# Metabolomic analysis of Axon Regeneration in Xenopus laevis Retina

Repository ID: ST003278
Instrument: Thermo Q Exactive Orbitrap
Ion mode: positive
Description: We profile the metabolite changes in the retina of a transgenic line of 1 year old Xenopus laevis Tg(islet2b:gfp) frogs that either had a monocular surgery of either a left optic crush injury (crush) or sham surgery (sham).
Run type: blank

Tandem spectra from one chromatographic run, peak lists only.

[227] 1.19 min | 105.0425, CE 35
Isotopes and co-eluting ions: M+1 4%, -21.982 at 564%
#mass/charge;norm. int.
97.9300;81
93.9449;98
93.9387;84
80.9420;100
64.0164;90

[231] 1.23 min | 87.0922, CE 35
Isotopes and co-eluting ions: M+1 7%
#mass/charge;norm. int.
87.0921;100
80.9921;34
72.0770;61
62.0757;32
62.0229;33
54.9529;36

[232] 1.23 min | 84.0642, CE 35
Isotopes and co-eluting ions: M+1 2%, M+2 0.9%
#mass/charge;norm. int.
84.0642;100
68.9832;27
67.0202;27
66.9583;24

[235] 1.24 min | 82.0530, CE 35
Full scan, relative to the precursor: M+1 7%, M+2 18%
#mass/charge;norm. int.
58.9371;88
55.9639;84
54.0345;100
53.9982;96

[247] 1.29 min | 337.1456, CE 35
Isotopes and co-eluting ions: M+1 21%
#mass/charge;norm. int.
279.0925;16
219.0567;5
103.0756;4
85.1015;3
71.0861;5
59.0611;100
57.0705;5

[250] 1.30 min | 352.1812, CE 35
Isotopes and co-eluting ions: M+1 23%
#mass/charge;norm. int.
279.0928;100
74.0970;96

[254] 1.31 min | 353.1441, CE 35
#mass/charge;norm. int.
353.1445;100
280.0961;68
279.0927;69
91.0546;4
75.1003;13
74.0970;100

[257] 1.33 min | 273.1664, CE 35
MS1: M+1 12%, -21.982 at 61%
#mass/charge;norm. int.
273.1667;100
60.0814;1

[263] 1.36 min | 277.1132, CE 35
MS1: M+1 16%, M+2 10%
#mass/charge;norm. int.
277.1138;100
248.1516;2
247.9439;2
241.8315;1
240.0574;2
217.0410;12
199.0300;3
159.0964;1
158.9214;1
94.1186;2

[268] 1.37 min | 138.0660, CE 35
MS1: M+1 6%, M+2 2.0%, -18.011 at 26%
#mass/charge;norm. int.
97.0764;51
91.8628;100
54.9458;35

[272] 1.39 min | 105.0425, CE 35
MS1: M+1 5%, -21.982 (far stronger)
#mass/charge;norm. int.
91.8637;19
82.0982;18
64.0165;100
61.9929;16
61.0849;19
60.0814;20
53.0769;15

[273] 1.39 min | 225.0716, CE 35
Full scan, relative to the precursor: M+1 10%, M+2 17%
#mass/charge;norm. int.
225.0717;19
184.0451;32
165.0508;62
161.0294;17
160.0454;18
142.0348;100
124.0243;24
119.0191;81
101.0087;29
91.8621;17

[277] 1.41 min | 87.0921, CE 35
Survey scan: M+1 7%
#mass/charge;norm. int.
87.0922;80
81.0261;33
72.0770;100
70.0658;23
61.8903;26

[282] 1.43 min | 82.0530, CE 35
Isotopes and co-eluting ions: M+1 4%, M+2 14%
#mass/charge;norm. int.
70.9531;49
65.0809;43
61.0341;43
55.0379;100
55.0016;43
51.0733;41

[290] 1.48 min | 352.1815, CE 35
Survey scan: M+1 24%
#mass/charge;norm. int.
279.0929;84
219.0567;11
74.0970;100

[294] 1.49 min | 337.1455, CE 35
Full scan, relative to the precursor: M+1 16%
#mass/charge;norm. int.
279.0928;19
103.0757;6
59.0611;100

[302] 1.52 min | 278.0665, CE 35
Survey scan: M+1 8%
#mass/charge;norm. int.
278.0673;58
267.7200;38
247.9285;43
219.0568;100
201.0557;40
185.0418;40
154.0773;36
145.9124;50
130.9387;39
80.9899;52

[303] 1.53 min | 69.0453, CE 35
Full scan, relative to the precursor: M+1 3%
#mass/charge;norm. int.
69.0454;100
61.9647;1

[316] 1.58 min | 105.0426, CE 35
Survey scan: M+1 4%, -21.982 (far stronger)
#mass/charge;norm. int.
98.9767;16
91.8632;16
90.8700;15
64.0164;100
61.0849;26
60.0814;15
51.9180;14

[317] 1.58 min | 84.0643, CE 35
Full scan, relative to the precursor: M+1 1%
#mass/charge;norm. int.
84.0642;100
81.0066;25
54.9462;27

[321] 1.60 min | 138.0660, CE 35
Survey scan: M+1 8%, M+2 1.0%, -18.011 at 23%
#mass/charge;norm. int.
131.0182;86
130.9345;100
117.9037;73
91.8621;90

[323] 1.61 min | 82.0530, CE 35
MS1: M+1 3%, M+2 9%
#mass/charge;norm. int.
82.0530;86
67.0637;39
55.0379;80
55.0015;100
54.0346;76
53.9981;78

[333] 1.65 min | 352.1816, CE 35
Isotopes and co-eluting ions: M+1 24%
#mass/charge;norm. int.
279.0928;89
219.0566;7
74.0970;100

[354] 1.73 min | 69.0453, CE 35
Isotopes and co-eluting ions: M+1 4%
#mass/charge;norm. int.
69.0454;100

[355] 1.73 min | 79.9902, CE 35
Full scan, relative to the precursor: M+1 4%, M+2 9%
#mass/charge;norm. int.
78.3828;58
76.4621;55
73.5843;50
61.6061;50
54.9469;46
53.0030;100
50.6100;52
50.5044;52

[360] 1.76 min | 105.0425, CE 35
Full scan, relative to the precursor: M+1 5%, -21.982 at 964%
#mass/charge;norm. int.
102.9252;45
93.9184;45
91.8632;100
89.9575;49
78.1119;38
69.0010;40
64.0165;47
62.0787;38
60.0814;42

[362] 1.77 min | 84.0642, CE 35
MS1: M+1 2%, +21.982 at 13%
#mass/charge;norm. int.
84.0642;100
74.9249;27
72.7070;23
72.6573;24
71.6381;24
70.5584;27
69.2859;26
68.8296;30
53.2510;23
52.1912;21

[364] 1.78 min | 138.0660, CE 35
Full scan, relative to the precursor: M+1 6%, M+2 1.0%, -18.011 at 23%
#mass/charge;norm. int.
131.1544;78
91.8630;100
67.0060;95
62.0249;66
61.9823;71

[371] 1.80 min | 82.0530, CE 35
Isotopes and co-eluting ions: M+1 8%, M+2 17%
#mass/charge;norm. int.
82.0530;100
80.0485;28
55.0379;41
55.0015;32
54.9952;26
54.0345;58
53.9981;60

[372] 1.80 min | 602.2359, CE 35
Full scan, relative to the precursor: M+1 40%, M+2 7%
#mass/charge;norm. int.
279.0928;100
219.0567;8

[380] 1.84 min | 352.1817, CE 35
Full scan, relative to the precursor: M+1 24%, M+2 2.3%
#mass/charge;norm. int.
279.0928;86
219.0567;10
74.0970;100

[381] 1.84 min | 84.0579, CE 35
#mass/charge;norm. int.
68.8885;100
54.9114;90

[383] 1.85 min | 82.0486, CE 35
#mass/charge;norm. int.
82.0485;100
62.0074;45
55.0379;97
55.0015;77
53.9982;68

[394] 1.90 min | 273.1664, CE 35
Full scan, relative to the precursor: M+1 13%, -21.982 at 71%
#mass/charge;norm. int.
273.1978;1
273.1668;100
273.1351;1
272.2944;1

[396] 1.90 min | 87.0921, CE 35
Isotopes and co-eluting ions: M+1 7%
#mass/charge;norm. int.
87.0922;83
70.0657;100
62.0152;68
50.0537;55

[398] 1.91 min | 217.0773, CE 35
#mass/charge;norm. int.
217.0772;100
157.0412;98
109.9965;5
100.0210;5
94.0021;6
93.9115;5
77.8932;5

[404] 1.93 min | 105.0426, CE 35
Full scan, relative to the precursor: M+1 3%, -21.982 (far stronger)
#mass/charge;norm. int.
93.8972;19
91.8629;62
80.0206;18
64.0166;100
61.8879;19
61.0849;20
54.9177;17

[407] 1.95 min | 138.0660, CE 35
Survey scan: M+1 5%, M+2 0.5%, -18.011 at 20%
#mass/charge;norm. int.
134.0840;58
121.9588;46
106.0764;50
97.0765;100
91.8628;83
62.0124;45
61.0833;47
56.0137;55

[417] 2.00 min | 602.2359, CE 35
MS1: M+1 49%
#mass/charge;norm. int.
279.0928;100
219.0567;7

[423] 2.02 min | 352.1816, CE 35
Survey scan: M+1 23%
#mass/charge;norm. int.
279.0927;78
219.0566;15
201.0459;4
74.0970;100

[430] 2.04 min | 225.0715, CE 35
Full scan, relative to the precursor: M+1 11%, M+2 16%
#mass/charge;norm. int.
225.0719;37
202.0559;25
184.0453;55
179.0398;27
165.0508;100
161.0294;34
160.0454;15
142.0348;87
124.0242;15
119.0191;50

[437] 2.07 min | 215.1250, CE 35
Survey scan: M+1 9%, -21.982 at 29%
#mass/charge;norm. int.
215.1252;100
173.9563;7
150.9404;6
132.9298;4
127.0199;2
91.9038;3
91.8628;3

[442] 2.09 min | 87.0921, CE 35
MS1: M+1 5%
#mass/charge;norm. int.
87.0921;100
66.5452;49
62.0253;67
54.5325;47

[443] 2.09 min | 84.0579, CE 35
#mass/charge;norm. int.
62.0291;56
62.0253;77
61.9834;81
61.0290;97
59.0499;100
58.0780;55
55.0162;67

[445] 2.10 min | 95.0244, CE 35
#mass/charge;norm. int.
54.0346;100
53.9982;9

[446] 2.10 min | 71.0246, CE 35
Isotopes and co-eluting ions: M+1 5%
#mass/charge;norm. int.
56.7221;81
52.7740;79
52.0611;100

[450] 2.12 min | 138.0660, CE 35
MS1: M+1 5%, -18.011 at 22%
#mass/charge;norm. int.
121.0668;40
110.0145;34
97.0398;100
95.0400;36
93.9072;42
80.9008;45

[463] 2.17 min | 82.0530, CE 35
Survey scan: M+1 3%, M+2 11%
#mass/charge;norm. int.
82.0531;100
55.0380;68
55.0091;12
55.0016;50
54.0345;51
53.9982;72

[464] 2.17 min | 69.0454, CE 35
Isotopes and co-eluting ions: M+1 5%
#mass/charge;norm. int.
69.0454;100

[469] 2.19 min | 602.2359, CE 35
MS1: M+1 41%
#mass/charge;norm. int.
279.0929;100
219.0567;15

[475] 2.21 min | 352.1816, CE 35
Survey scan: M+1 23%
#mass/charge;norm. int.
279.0928;75
219.0567;13
201.0461;3
74.0970;100

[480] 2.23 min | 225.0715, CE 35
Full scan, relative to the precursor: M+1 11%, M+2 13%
#mass/charge;norm. int.
225.0717;32
202.0558;26
184.0453;50
179.0399;28
165.0508;100
161.0294;31
160.0454;19
142.0348;91
124.0243;19
119.0191;70

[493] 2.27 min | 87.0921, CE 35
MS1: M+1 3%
#mass/charge;norm. int.
87.0922;100
72.0769;55
70.0658;44

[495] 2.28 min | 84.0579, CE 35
#mass/charge;norm. int.
74.0972;100
71.0998;78
62.9071;74
59.0499;84

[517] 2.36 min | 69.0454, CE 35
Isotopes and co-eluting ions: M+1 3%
#mass/charge;norm. int.
69.0454;100

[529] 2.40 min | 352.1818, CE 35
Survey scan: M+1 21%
#mass/charge;norm. int.
279.0929;79
219.0567;13
201.0460;3
74.0970;100

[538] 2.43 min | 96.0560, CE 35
#mass/charge;norm. int.
56.0138;3
55.0379;100
55.0015;7
54.0346;60
53.9982;5

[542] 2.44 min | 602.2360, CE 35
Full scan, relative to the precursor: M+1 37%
#mass/charge;norm. int.
279.0930;100
219.0567;10

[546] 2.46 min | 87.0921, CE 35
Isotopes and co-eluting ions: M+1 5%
#mass/charge;norm. int.
87.0921;100
75.8890;16
72.0769;22
70.0657;24

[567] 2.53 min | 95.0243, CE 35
#mass/charge;norm. int.
54.0346;100
53.9982;13
